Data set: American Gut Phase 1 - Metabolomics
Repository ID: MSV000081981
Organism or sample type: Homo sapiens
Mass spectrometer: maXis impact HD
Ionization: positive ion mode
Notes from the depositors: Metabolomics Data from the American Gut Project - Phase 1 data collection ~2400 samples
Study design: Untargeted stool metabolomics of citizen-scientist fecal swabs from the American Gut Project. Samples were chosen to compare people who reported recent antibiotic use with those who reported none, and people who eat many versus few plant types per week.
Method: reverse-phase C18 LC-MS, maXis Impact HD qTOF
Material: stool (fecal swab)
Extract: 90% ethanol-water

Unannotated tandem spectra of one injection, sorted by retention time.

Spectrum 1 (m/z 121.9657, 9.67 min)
82.0652 2
98.9493 2
103.9528 1
105.0703 1
121.9645 100

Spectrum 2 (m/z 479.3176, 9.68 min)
98.9843 100
116.9915 12
124.9335 20
158.0567 11
159.0760 11
233.1860 11
311.1321 26
333.1517 10
435.3509 16
436.3501 17

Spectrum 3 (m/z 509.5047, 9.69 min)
133.0845 11
253.2635 22
254.2495 61
271.2735 19
281.2979 13
282.2798 60
283.2801 16
311.3066 9
507.3376 12
509.5055 100

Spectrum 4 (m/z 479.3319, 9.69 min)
86.0284 13
98.9835 100
124.9381 17
146.9796 11
295.1925 11
311.1368 18
324.1554 11
392.1711 10
435.3778 12
436.3664 19

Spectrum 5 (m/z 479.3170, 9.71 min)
98.9839 20
124.9396 9
142.9477 4
169.1915 4
267.1805 4
311.1397 4
435.3339 3
476.3281 3
477.3057 4
479.3218 100

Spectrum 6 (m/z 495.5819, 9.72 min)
98.9820 100
234.2302 13
267.1719 24
435.3558 16
457.3440 46
472.3504 19
492.5380 53
493.2303 20
493.2649 17
493.5522 13

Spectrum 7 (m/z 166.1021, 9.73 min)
84.0437 12
84.0659 7
98.0590 4
107.0604 5
124.0865 100
125.0668 5
125.0903 17
148.0882 6

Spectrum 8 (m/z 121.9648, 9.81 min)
121.0774 4
121.9659 100
122.0418 2
122.0698 7
122.0944 5

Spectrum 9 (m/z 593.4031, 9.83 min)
227.2043 9
283.2663 11
301.1384 7
311.2946 7
590.3931 10
590.4296 12
590.8742 8
591.3600 19
591.4041 33
593.3969 100

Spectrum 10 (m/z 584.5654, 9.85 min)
248.8661 19
298.3093 14
479.3275 14
542.9761 21
548.5469 22
566.5486 67
567.5546 31
582.3756 40
582.5110 18
584.5695 100

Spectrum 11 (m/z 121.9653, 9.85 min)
84.0654 2
120.0814 3
121.9652 100

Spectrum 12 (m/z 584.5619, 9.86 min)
98.9837 11
235.1728 10
298.3059 14
315.9041 10
566.5561 12
567.5565 19
582.3770 36
582.4806 9
582.8810 20
584.5631 100
